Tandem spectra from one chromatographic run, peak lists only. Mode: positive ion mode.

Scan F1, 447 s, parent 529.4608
95.0869	38
105.0642	29
123.1148	31
139.0724	38
163.0720	32
165.0919	32
175.1569	32
195.0995	100
233.1186	30
243.0639	36
249.2160	30
251.1237	55
253.2102	37
289.1379	36
321.1647	30
324.2690	31
358.1963	32
359.4167	31
407.3265	33
420.4049	33
426.3501	31
527.3943	60

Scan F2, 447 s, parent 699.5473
87.9544	52
138.0892	47
149.0985	44
215.1480	43
223.0894	44
226.9509	61
245.9432	51
331.2350	47
336.1315	44
389.2266	71
399.2226	52
401.2279	90
425.6852	45
445.2594	57
449.3374	41
483.3831	46
640.3685	41
665.2939	45
696.3983	43
696.4733	85
697.4632	100
697.9706	46

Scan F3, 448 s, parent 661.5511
173.0945	44
209.0808	76
211.0894	50
263.0909	35
268.9776	36
280.1470	35
317.1681	54
318.2101	36
319.2041	40
331.1544	40
333.2031	41
334.1701	79
335.1697	53
364.1787	34
373.2484	80
407.2230	36
417.2778	98
480.3563	34
484.5143	34
658.4377	49
659.4525	100
659.9703	40

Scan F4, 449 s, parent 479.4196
95.0443	10
95.0831	8
118.0642	7
121.0670	7
133.1017	7
149.0961	9
163.0822	8
165.1354	9
177.0913	11
208.8882	10
223.1316	100
224.1354	31
225.1362	8
226.0844	9
292.1585	7
329.1067	7
346.2284	7
393.2831	9
439.3282	8
460.3552	7
464.3531	8
477.3585	7

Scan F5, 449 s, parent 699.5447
100.0283	36
191.1027	43
216.9749	39
223.1340	36
227.1267	82
257.1130	33
267.1526	35
313.2768	37
401.2315	52
403.2468	41
445.2228	42
483.2414	39
493.3611	36
513.3607	41
529.2603	36
603.4060	48
612.4298	33
676.4396	33
684.4445	55
695.4858	59
696.4791	51
697.4666	100

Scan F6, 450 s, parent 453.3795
107.0865	72
121.1042	42
133.0649	34
133.0996	46
135.1212	47
137.1314	32
145.1000	47
147.1142	100
155.0854	34
159.1100	38
171.1232	40
175.1454	32
183.1250	33
187.1502	60
199.1480	36
201.1633	46
215.1771	37
225.1652	33
239.1808	37
253.7949	38
281.2197	44
391.3331	45

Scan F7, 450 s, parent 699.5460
95.0404	34
214.8885	39
226.9499	43
226.9762	37
267.1218	45
267.1604	73
268.1609	37
270.7055	34
341.3099	47
395.3200	34
401.2260	91
404.2500	35
412.3706	36
413.3404	43
475.3529	37
516.2952	35
561.3779	35
562.8524	35
613.3010	37
629.4304	36
695.4673	50
697.4660	100

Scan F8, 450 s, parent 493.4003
135.0542	7
140.9831	5
181.0909	6
212.1918	6
218.1921	6
235.1066	8
237.1080	7
275.9524	5
277.2852	8
307.1936	6
414.3581	6
428.2243	5
433.3794	10
441.2303	5
453.3358	100
454.3351	35
454.4063	6
456.3336	7
471.3562	6
486.0605	6
491.3297	9
491.3756	9

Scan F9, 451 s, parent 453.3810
75.0771	71
107.0851	66
120.0430	60
142.1282	69
145.1023	100
146.1052	58
147.1189	57
149.0985	65
149.1349	69
151.1451	58
155.0869	60
159.1297	57
175.1490	56
177.1601	79
181.0883	66
195.1345	66
203.1806	56
248.0380	61
297.9653	60
412.2900	56
415.2793	57
450.2863	77

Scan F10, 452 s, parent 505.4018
118.9713	22
131.0836	22
136.0869	27
162.1287	24
181.0455	25
181.1231	20
223.1281	21
224.1361	25
240.2355	22
247.1328	22
249.1083	100
251.1125	29
279.2092	22
334.0857	22
371.4054	21
373.0282	22
393.9849	24
419.3048	22
441.3433	23
459.3233	23
467.3532	22
503.3473	28

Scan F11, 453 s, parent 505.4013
139.0796	39
145.1072	38
169.1227	36
187.1540	48
207.1046	35
225.8813	47
239.1787	39
248.1062	39
249.1089	100
263.1815	39
268.1176	35
277.1499	41
362.1139	42
379.2609	38
381.2968	37
390.4646	39
401.3212	39
462.3461	37
465.3329	41
468.7218	45
487.3378	47
503.3333	40

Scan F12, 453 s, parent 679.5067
121.1095	27
123.1128	27
123.1481	26
127.1208	25
158.8966	28
178.0773	23
187.0779	28
197.0793	26
211.0912	73
214.1082	24
241.1087	25
267.1156	25
370.0734	28
377.1880	24
411.3744	25
421.1968	28
423.1988	67
424.2063	36
466.3612	23
505.3510	66
509.3457	24
677.4555	100

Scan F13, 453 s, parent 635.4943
109.1015	12
159.0822	11
175.0808	14
181.0858	15
189.1261	11
191.1084	11
209.1252	11
226.9569	21
245.1613	13
251.0970	12
259.2413	11
264.1963	11
348.7160	11
406.8575	13
413.2641	12
447.3217	100
448.3256	39
449.2662	15
466.3526	11
466.4342	13
577.3915	12
633.4401	59

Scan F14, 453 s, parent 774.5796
119.0864	100
135.0197	72
147.1190	70
151.0695	76
165.1228	75
185.1412	77
185.8071	70
223.1461	72
229.1176	85
243.1713	85
294.6795	77
295.1985	80
317.2180	80
362.9165	92
378.4133	72
559.3157	76
573.2991	85
666.4954	72
724.7675	97
757.5507	86
771.5269	79
772.5119	99

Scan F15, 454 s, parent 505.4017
105.0746	53
107.9850	49
143.1046	67
159.1201	63
169.0997	62
173.1290	55
184.8843	63
185.1313	61
241.1678	64
249.1105	100
249.1341	51
260.1326	49
308.2270	64
309.2018	49
327.1373	70
361.2976	57
375.1060	54
379.3213	64
456.8092	66
501.3894	60
503.3354	54
503.3743	78

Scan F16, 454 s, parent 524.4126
48.9579	19
95.0542	20
107.0838	16
111.0817	17
141.0567	18
159.1226	21
165.0949	19
171.1045	18
252.8682	23
299.0655	16
351.3245	20
370.1581	17
428.2956	17
449.3501	29
454.3560	17
467.7802	17
480.3140	17
483.3463	31
484.3448	31
509.3610	39
521.3775	100
522.3819	33

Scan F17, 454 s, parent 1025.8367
105.0746	26
171.1123	25
205.0809	27
249.1131	34
276.1680	28
305.1416	25
493.3180	32
504.3260	25
505.3442	100
515.3762	28
521.4496	29
547.3654	37
549.3631	33
565.3560	35
587.3929	29
591.4390	45
638.3891	28
695.4454	32
703.8770	28
1021.6595	41
1023.6668	29
1023.7138	41

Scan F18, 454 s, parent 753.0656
51.9937	36
157.1047	38
163.1189	34
201.1601	36
223.0890	53
226.9469	42
249.1507	49
353.2981	39
421.2194	56
505.3480	47
506.3557	35
609.4431	39
733.4080	35
737.6686	35
748.9615	39
749.4086	100
749.4447	46
749.5153	97
750.4120	36
750.4926	66
750.5478	91
751.4839	96

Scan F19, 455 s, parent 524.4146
87.0190	17
95.0658	20
96.0943	19
107.0488	16
119.0917	19
133.1043	20
143.0641	17
167.1015	18
193.1207	16
195.0988	26
231.1692	17
307.2118	18
391.8218	20
465.3644	27
483.3430	58
484.1347	18
484.3467	26
509.3911	17
521.3798	77
522.3444	21
522.3804	100
522.5873	30

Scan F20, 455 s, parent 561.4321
148.0832	25
170.1019	24
171.1252	25
207.0329	24
241.1059	24
249.1106	100
250.1053	25
252.8840	24
263.1601	27
273.1754	27
291.3134	24
305.1357	68
305.1797	25
349.2550	24
375.2522	24
419.2829	31
473.2882	24
485.3562	30
524.3623	56
524.8649	46
558.4308	24
559.3919	36

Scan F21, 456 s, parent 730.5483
121.8848	12
149.0624	12
374.2014	12
405.2512	12
429.2465	15
471.2604	30
472.2686	18
507.3645	14
536.3116	11
539.3876	14
596.9549	14
661.3707	12
662.3586	17
663.4711	15
665.5087	22
694.9648	13
726.9567	12
727.4816	36
727.5260	30
728.4927	100
728.5931	17
729.0020	65

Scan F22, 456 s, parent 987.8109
158.9616	3
226.9537	5
291.1893	3
391.2958	3
399.3721	3
401.2341	4
420.2999	3
493.3205	3
505.3511	100
505.9546	4
506.3507	43
507.3583	16
508.3782	8
517.3552	4
561.3670	4
561.3995	4
571.3381	4
575.4014	4
587.4019	5
589.4078	4
591.2791	3
743.4694	4

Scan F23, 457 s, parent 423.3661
95.0812	91
97.0811	71
130.9995	82
131.0473	82
133.1046	79
145.1013	87
159.1148	80
160.1247	98
173.0947	100
177.1444	91
190.0844	82
209.2162	70
225.0781	80
227.8191	66
242.1504	95
279.2095	82
285.7399	79
305.7771	100
312.2333	79
322.2493	70
333.1635	77
348.1852	98

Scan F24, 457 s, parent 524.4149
105.0663	50
109.0682	45
109.1008	49
181.0858	44
187.0289	46
195.1041	44
209.1156	49
231.0238	49
239.0751	44
338.1692	53
387.2495	70
388.2986	51
413.9597	47
463.4970	50
485.3582	83
486.3663	100
488.8385	54
521.3387	57
521.3892	63
521.8779	47
522.3458	72
522.3975	50

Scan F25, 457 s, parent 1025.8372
130.0703	34
183.1118	35
184.0764	43
211.1390	40
226.9525	44
265.9664	34
271.1641	34
323.2532	34
329.2319	38
423.3230	96
446.2996	34
448.9164	36
498.3698	39
506.3519	74
577.3655	36
621.4196	45
730.4819	36
790.4047	36
1021.6926	59
1023.6493	65
1023.7313	100
1024.1947	36

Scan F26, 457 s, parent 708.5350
144.0766	7
183.0876	8
206.0928	7
211.0968	11
215.1366	9
241.1612	9
251.1215	7
303.2094	7
333.1889	8
365.1370	20
401.2375	7
420.6786	7
483.3731	7
495.3114	7
523.3958	7
569.3539	7
677.9824	7
704.5020	19
705.3848	100
705.4608	34
706.3826	43
706.4596	44

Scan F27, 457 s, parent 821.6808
162.0504	41
219.0715	31
223.1015	33
305.1585	38
335.1992	33
337.1644	34
353.2280	38
363.1742	33
383.2096	32
423.3196	77
611.2844	31
619.3889	32
703.4960	32
739.4940	32
750.4184	37
817.5676	32
817.9009	37
818.5092	60
818.5450	51
818.8960	67
819.3883	36
819.5582	100

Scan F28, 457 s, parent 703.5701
138.0683	32
158.9700	30
165.0691	31
174.0220	41
185.0273	35
263.1215	39
307.1591	31
317.1897	30
375.1880	33
401.2264	76
402.2367	42
403.2262	32
403.3275	31
419.2246	32
425.3574	40
447.2537	34
451.2578	35
560.9299	30
585.4314	70
586.4354	44
700.4607	46
701.5015	100

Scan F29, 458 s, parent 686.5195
147.0778	43
191.1164	43
198.9866	44
289.1277	44
377.2648	46
433.2264	73
435.2135	55
449.3836	48
451.7558	43
497.5260	48
533.3860	47
547.3776	56
560.4186	44
603.4590	45
604.4383	45
673.2206	42
676.8273	46
683.4358	77
683.4967	100
684.3941	48
684.4492	57
684.4849	83

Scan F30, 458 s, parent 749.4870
109.1064	24
127.0722	36
209.1181	19
213.1082	20
248.1246	22
302.2091	19
307.1813	29
309.1272	33
312.1626	21
319.1543	20
365.1279	21
375.1888	20
387.2512	71
388.2460	31
449.3016	33
583.2733	20
629.4573	100
636.0681	23
725.7894	20
745.4565	24
746.4985	23
747.5173	80

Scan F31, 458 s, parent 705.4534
221.0742	23
221.1038	18
223.0971	21
239.0836	27
307.1448	24
347.1798	17
365.1436	32
389.1880	17
402.2239	18
403.2169	19
403.7224	17
533.3780	17
550.4385	17
561.3437	18
585.4342	32
586.4341	22
588.4233	28
639.1360	21
687.4440	17
702.4904	41
703.5005	100
705.4577	97

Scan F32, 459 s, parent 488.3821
146.8536	31
153.0973	38
165.1737	40
205.1543	32
218.1627	39
226.9582	30
229.0883	30
231.0991	36
277.0667	37
281.9304	34
285.1852	30
335.2934	35
419.3576	30
423.2977	65
453.3760	32
467.1038	40
468.3742	31
469.3048	42
485.3261	59
485.3607	57
486.3314	48
486.3459	100

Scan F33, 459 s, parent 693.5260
95.0869	18
109.1034	30
125.0950	54
126.1003	38
171.1044	33
211.0962	86
227.1273	52
347.2192	17
435.2377	19
437.2108	78
438.2189	44
483.3686	20
491.3665	17
505.3525	100
506.3532	43
507.3418	23
664.4301	49
664.9451	29
673.4510	20
689.4756	23
690.4680	29
691.4598	74

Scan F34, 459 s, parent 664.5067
171.1092	23
189.1605	22
211.0946	31
252.8074	26
293.1006	24
293.1466	23
305.9749	22
330.0560	24
380.3028	22
406.1994	31
435.3126	26
471.1653	22
477.3318	33
507.3363	23
554.7578	23
628.9614	23
644.4053	25
660.7769	31
661.3618	42
661.4662	100
662.3826	51
662.4576	74

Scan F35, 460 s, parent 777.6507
113.0686	36
149.1132	36
163.0999	40
201.1185	42
218.9476	36
223.0893	65
254.1181	35
255.1875	45
257.1353	35
290.1023	36
398.7354	38
407.2421	48
485.2716	68
562.3665	42
577.4193	38
585.3690	36
664.9398	59
679.4579	40
686.9477	36
718.4738	41
774.5342	73
775.5272	100

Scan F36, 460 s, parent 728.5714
175.1279	29
220.7964	30
250.8635	31
256.9695	31
268.1172	36
367.2893	31
387.2494	36
455.2324	30
502.7468	32
570.3500	32
642.4280	35
663.4629	31
664.9379	42
687.2500	34
701.2341	32
724.4757	47
725.5061	72
725.5774	58
725.8282	100
726.1632	43
726.5080	67
726.8370	31

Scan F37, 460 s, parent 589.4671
109.1096	40
111.0436	40
119.0850	37
135.1143	38
197.0837	70
226.1172	37
241.1516	39
252.8844	38
277.2223	43
281.1596	47
291.1851	53
311.2884	41
315.1686	43
319.1827	43
327.8308	39
331.1603	38
333.1684	93
334.1739	56
335.1808	52
335.2278	46
587.3884	100
587.4568	50

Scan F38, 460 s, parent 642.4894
172.1356	26
259.1649	27
293.2130	29
306.3716	26
310.7238	26
317.1745	100
318.1893	37
349.2132	25
369.1532	26
373.2697	26
400.3373	26
411.2205	25
413.4211	26
455.3512	26
460.3550	32
486.3718	25
575.4189	29
617.9586	26
634.7446	30
639.4418	45
640.4333	44
640.5079	44

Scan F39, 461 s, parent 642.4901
197.0813	19
201.1696	11
261.1063	13
284.2729	12
288.1687	12
317.1724	100
318.1772	25
318.2109	11
319.1932	13
345.1994	15
347.2259	21
353.3060	12
357.1024	12
362.2389	12
405.2348	11
406.1240	11
429.7778	13
444.4155	12
453.7579	12
532.2827	12
535.3353	11
639.4481	35

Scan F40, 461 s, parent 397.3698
67.9460	77
93.0715	68
105.0684	55
115.0566	92
116.9500	63
119.0864	73
121.1010	85
128.0575	58
133.1019	77
163.1459	65
171.1147	63
179.1005	70
201.1301	97
243.2099	62
253.1938	100
265.1855	82
269.2324	75
316.3192	70
317.2819	60
318.2035	87
329.1108	90
329.2429	70

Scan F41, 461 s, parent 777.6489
93.0658	18
149.0623	20
184.0711	20
257.1166	19
283.0773	18
325.1940	26
463.3454	20
485.3230	19
505.3289	20
517.2944	20
519.2922	30
533.4019	20
563.4291	22
619.4450	21
620.4023	24
620.9101	22
648.4511	27
773.8796	18
774.3745	30
774.5260	28
775.4542	29
775.5264	100

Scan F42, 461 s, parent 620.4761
123.0797	17
201.1104	17
218.2101	17
233.1506	17
261.1523	24
265.1531	21
303.1956	17
361.1974	22
407.3351	18
415.2920	17
501.3576	17
505.3621	20
522.0803	18
541.8562	17
571.3820	17
575.4295	20
617.3627	31
617.4385	100
618.4395	54
618.5043	26
618.7140	17
618.7695	19

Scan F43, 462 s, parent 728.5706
290.8722	27
329.2455	60
365.1307	26
401.2224	25
408.2547	23
423.3028	29
510.3516	28
513.3839	25
521.3444	30
669.5794	25
671.4949	30
685.4327	41
706.2098	27
713.4854	25
725.5058	100
725.8264	83
725.9620	24
726.1384	48
726.1545	24
726.1705	29
726.2584	45
726.4949	43

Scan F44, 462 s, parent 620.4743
123.0415	20
151.0795	20
197.0765	23
198.2361	20
319.2322	21
347.2196	24
366.2010	20
367.2034	23
409.3380	26
419.3018	23
426.4826	21
437.3298	22
449.3169	22
463.3400	23
493.3315	26
549.3700	24
551.3735	29
575.4302	20
612.8597	20
616.9497	20
617.4319	100
618.4339	78

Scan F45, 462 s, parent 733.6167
109.0809	35
163.0699	42
265.1502	53
267.1161	37
278.1499	34
307.1928	43
333.1753	38
405.2194	34
433.2565	43
449.2207	33
449.3372	39
480.2724	42
577.3988	37
672.4340	36
673.4495	39
729.5020	56
729.9904	40
730.3492	39
730.4614	41
730.5266	40
731.4741	100
731.5170	87

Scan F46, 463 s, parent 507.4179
109.0990	25
123.0446	25
130.1023	30
133.1020	29
163.0166	26
181.8335	23
195.1055	53
215.1661	24
239.2662	27
251.1241	41
251.1668	32
263.7823	24
285.0953	24
287.9632	27
305.9167	25
311.3034	34
313.2695	61
371.1918	25
449.3272	25
450.2326	27
505.3450	100
505.4272	38

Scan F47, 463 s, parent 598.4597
87.0450	43
109.0725	47
153.0953	49
195.0600	43
228.1828	43
316.2346	55
317.1729	49
337.1576	48
365.1315	46
391.2711	53
395.3656	66
409.3601	100
415.2803	64
423.3263	52
522.4626	45
529.3873	54
531.9000	50
533.3734	47
595.4355	65
595.7411	63
596.4344	94
596.5956	50

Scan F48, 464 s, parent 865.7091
223.1108	43
265.9668	50
337.1941	66
357.2670	90
395.1828	64
401.2879	42
417.2817	65
437.3317	86
439.3212	51
449.3226	100
461.2993	48
489.3349	100
490.3282	51
505.3391	43
505.3776	45
533.3636	65
549.3711	80
550.3763	60
577.3958	91
861.5419	71
862.6146	98
863.6060	96

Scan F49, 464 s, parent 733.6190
129.0542	28
166.0980	28
169.0894	30
221.1104	28
229.1661	50
251.1163	40
279.1202	29
309.1423	33
349.2217	32
371.2186	28
447.3496	29
550.3655	28
576.4472	28
642.3896	32
644.9323	30
703.9666	29
729.4648	64
729.5071	31
730.3520	36
731.1640	29
731.3575	38
731.5026	100

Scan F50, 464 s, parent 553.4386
211.0934	5
216.9198	2
233.1569	2
240.8436	2
267.1204	4
317.1707	2
341.3058	4
364.0848	2
419.8639	2
449.3277	3
450.3410	3
491.3502	2
524.7195	2
528.7768	2
542.8433	2
550.3801	9
551.3924	100

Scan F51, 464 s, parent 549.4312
95.1163	28
121.0608	28
153.0953	30
191.0977	34
209.0829	43
211.0975	52
247.0365	29
263.1270	31
265.1081	31
267.1155	51
341.2910	42
341.3161	48
349.2031	30
376.7909	30
396.2983	28
398.2523	30
407.7692	28
497.1505	38
501.9728	33
533.3635	42
545.2026	28
547.3927	100

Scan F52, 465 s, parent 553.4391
163.0744	2
209.0879	2
211.0954	9
212.0925	2
235.9213	2
268.1247	4
341.2993	5
363.2834	3
427.3028	2
479.3736	2
487.3940	2
490.8286	2
526.5231	2
531.1784	2
545.9825	2
550.0557	2
550.3815	5
550.4523	2
551.3922	100

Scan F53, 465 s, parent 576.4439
174.0952	16
183.8873	17
233.0778	27
253.1679	19
317.1755	25
318.1496	17
318.1795	17
319.1964	18
365.1391	22
381.2300	17
433.2756	16
441.2092	18
448.5238	17
455.3128	21
477.3508	16
507.3596	56
515.3446	17
556.6466	17
573.3756	86
574.3867	100
574.4621	22
574.8071	18

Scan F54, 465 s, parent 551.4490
119.0927	22
119.9580	23
126.0958	19
140.0872	20
165.1301	18
195.1371	22
196.9999	19
197.1171	17
199.1548	20
207.1843	23
209.0784	18
221.1303	20
245.0955	19
272.1567	18
274.1779	17
331.2130	20
375.8369	20
413.2512	28
416.2885	17
493.3342	18
516.2885	18
549.3731	100

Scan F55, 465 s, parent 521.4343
95.0810	30
109.1008	16
184.8880	20
203.0860	19
209.1142	79
219.1388	16
228.8042	17
243.1594	15
265.1409	29
270.3129	17
299.1573	20
313.2716	23
313.2969	18
321.9918	17
355.4164	16
416.1709	21
451.4302	17
453.3416	17
518.2830	17
519.3683	100
519.9095	14
521.4335	34

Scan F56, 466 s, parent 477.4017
125.0652	34
135.0435	32
147.0681	32
153.0542	62
167.0371	24
171.0659	26
211.1184	28
223.1308	32
235.1340	24
248.1934	23
253.0682	27
291.1870	31
305.1753	48
361.2736	43
365.1863	26
366.1963	31
374.4041	29
397.3309	25
413.2754	25
417.2978	23
463.9457	35
475.3247	100

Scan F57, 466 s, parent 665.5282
95.0539	12
125.0952	12
171.1027	13
189.9114	12
205.0944	12
209.0758	14
211.0985	17
219.0546	12
226.9551	14
227.1768	12
247.1669	12
283.2671	12
292.1821	13
327.0678	12
329.2508	12
344.2809	12
403.3028	13
407.2144	13
505.3453	13
651.5524	13
661.4675	22
663.4691	100

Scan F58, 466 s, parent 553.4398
169.1221	8
211.0997	10
216.9236	8
489.7975	8
519.3738	9
520.1218	9
545.6518	8
546.9578	11
550.3787	9
550.4097	11
550.6265	10
550.6887	10
551.3870	100

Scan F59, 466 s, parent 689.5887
109.1031	32
137.0673	31
149.1370	31
170.9450	31
190.1002	32
199.1096	52
233.0705	44
249.1103	59
291.1526	31
305.9778	36
312.1830	31
333.1636	52
389.2314	34
403.2398	36
433.2173	55
533.3756	68
650.3540	33
668.1266	55
671.4474	32
686.3148	31
687.3191	42
687.4634	100

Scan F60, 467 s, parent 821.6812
335.1774	63
357.2595	45
358.2564	49
374.2537	39
401.2876	80
402.2805	38
417.2723	94
418.2864	39
445.3080	57
445.3593	48
461.3071	63
487.3177	44
489.3422	86
505.3319	64
533.3730	45
534.3624	43
563.4127	39
750.7383	39
754.5582	47
818.5573	70
819.0891	40
819.5605	100

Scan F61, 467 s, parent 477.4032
45.9511	66
95.0828	77
101.0169	68
109.9126	74
119.0860	69
122.1414	95
153.0501	71
191.1297	69
193.0894	71
215.0950	66
219.1002	68
225.9583	74
233.1223	86
269.2118	63
287.7256	95
305.9499	63
313.2626	65
343.2259	74
366.1903	77
383.1732	63
475.2651	91
475.3358	100

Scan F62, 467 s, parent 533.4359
73.0456	22
191.0225	22
191.8947	25
195.1014	24
203.1792	22
213.0845	25
221.1181	32
232.7521	22
235.2098	27
249.1123	27
251.1193	73
252.1297	27
255.1234	25
270.1751	29
282.2705	24
382.4106	28
449.3405	25
485.3627	25
493.3687	29
531.3663	100
531.8881	25
533.4431	33

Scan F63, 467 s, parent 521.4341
119.1359	11
137.0649	16
151.0518	11
153.0921	12
169.8470	14
209.1109	15
219.2150	14
237.1473	11
239.0927	11
239.1174	11
257.2463	11
329.1817	11
339.2257	12
389.1637	11
451.3336	13
460.7040	13
469.3446	13
486.4366	17
494.7079	12
517.1375	18
518.3682	12
519.3621	100

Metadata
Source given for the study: LapTop
Acquired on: maXis
Study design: 47 runs from 96-well plate positions, measured on a maXis instrument.
Project: LapTop v2
